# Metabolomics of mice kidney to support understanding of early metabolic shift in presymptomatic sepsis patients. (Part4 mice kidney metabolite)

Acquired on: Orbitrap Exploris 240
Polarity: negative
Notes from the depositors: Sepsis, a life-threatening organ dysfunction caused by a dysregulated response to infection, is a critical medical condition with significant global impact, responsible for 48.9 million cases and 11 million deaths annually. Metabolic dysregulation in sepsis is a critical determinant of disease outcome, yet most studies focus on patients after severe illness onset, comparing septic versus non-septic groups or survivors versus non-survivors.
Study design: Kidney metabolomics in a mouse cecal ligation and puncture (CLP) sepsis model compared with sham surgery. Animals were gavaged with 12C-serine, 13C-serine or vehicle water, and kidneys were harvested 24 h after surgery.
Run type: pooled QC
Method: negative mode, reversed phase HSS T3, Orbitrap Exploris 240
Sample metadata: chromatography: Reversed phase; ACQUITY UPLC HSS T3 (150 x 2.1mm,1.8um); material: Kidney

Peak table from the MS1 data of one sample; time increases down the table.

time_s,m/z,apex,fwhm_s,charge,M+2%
483,242.888,1.5e5,3,-,-
483,223.902,1.5e5,10,-,-
483,114.918,1.4e5,44,-,-
483,102.932,1.4e5,3,-,-
483,243.160,1.3e5,3,-,-
483,88.933,1.2e5,4,-,-
483,175.962,1.2e5,4,-,-
483,146.931,1.2e5,3,-,-
483,127.942,1.2e5,5,-,-
483,262.858,1.1e5,5,-,-
483,83.931,1.1e5,6,-,-
483,371.901,1.1e5,72,-,-
483,375.950,1.1e5,3,-,-
483,228.908,1.0e5,4,-,-
483,207.931,1.0e5,3,-,-
483,406.862,9.9e4,3,-,-
483,106.944,9.8e4,4,-,-
483,226.900,9.6e4,22,-,-
483,147.947,9.5e4,12,-,-
483,525.808,9.1e4,3,-,-
483,114.949,8.8e4,3,-,-
483,197.902,8.4e4,3,-,-
483,174.926,8.3e4,5,-,-
483,556.816,8.2e4,3,-,-
483,207.968,7.9e4,3,-,-
483,142.929,7.4e4,7,-,-
483,131.935,7.3e4,3,-,-
483,427.991,6.8e4,3,-,-
483,202.929,6.6e4,3,-,-
484,435.206,7.4e4,3,-,-
485,328.904,9.3e4,78,-,-
485,660.168,9.2e4,3,-,-
486,443.831,1.3e5,80,-,-
486,487.994,9.9e4,6,-,-
486,390.044,2.4e5,3,-,-
486,380.015,2.3e5,3,-,-
486,344.038,1.3e5,3,-,-
486,334.010,1.3e5,3,-,-
486,479.926,1.2e5,3,-,-
486,489.955,1.1e5,3,-,-
486,412.192,1.0e5,68,-,-
486,382.012,8.8e4,3,-,-
486,362.049,8.8e4,3,-,-
486,369.986,6.8e4,3,-,-
486,299.150,6.8e4,3,-,-
487,346.054,2.2e5,4,1,-
487,336.025,1.5e5,4,-,-
487,227.165,1.1e5,3,-,-
488,411.305,2.2e5,3,-,-
488,443.949,1.8e5,3,-,-
488,457.311,1.3e5,3,-,-
488,433.920,9.7e4,3,-,-
488,476.776,1.6e5,86,-,-
489,322.878,1.1e5,57,-,-
490,229.874,8.8e4,57,-,-
492,511.793,6.6e4,46,-,-
492,316.875,8.1e4,63,-,-
494,194.082,2.8e5,3,-,-
494,223.901,8.0e4,6,-,-
494,472.834,4.2e5,85,-,-
495,540.821,1.9e5,78,-,-
495,388.874,1.2e5,61,-,-
496,456.006,3.9e5,3,1,-
496,119.908,3.7e5,57,-,-
496,525.989,3.3e5,3,1,-
496,157.900,2.9e5,49,-,-
496,437.944,2.5e5,3,-,-
496,439.941,1.9e5,3,-,-
496,444.022,1.7e5,3,-,-
496,451.966,1.7e5,3,-,-
496,445.977,1.5e5,3,-,-
496,429.048,1.4e5,3,-,-
496,200.859,1.4e5,5,-,-
496,474.991,1.0e5,3,-,-
496,502.008,1.0e5,3,-,-
496,521.999,1.0e5,3,-,-
496,668.236,8.4e4,3,-,-
496,199.851,6.8e4,3,-,-
496,176.875,6.7e4,5,-,-
497,554.719,6.7e4,34,-,-
498,258.916,3.3e5,86,-,-
498,304.908,1.0e5,20,-,-
498,533.774,7.6e4,50,-,-
498,462.805,8.0e4,77,-,-
499,474.835,1.4e5,77,-,-
499,182.897,1.4e5,70,-,-
499,349.836,1.3e5,60,-,-
499,494.790,7.5e4,57,-,-
499,245.887,7.4e4,55,-,-
500,521.774,1.3e5,76,-,-
500,192.929,1.3e5,87,-,-
500,446.161,6.7e4,38,-,-
501,352.854,5.0e5,3,-,-
501,213.915,4.9e5,49,-,-
501,148.879,4.2e5,51,-,-
501,201.889,4.0e5,56,-,-
501,180.973,3.9e5,70,-,-
501,207.837,3.8e5,48,-,-
501,248.904,3.7e5,53,-,-
501,205.840,3.5e5,49,-,-
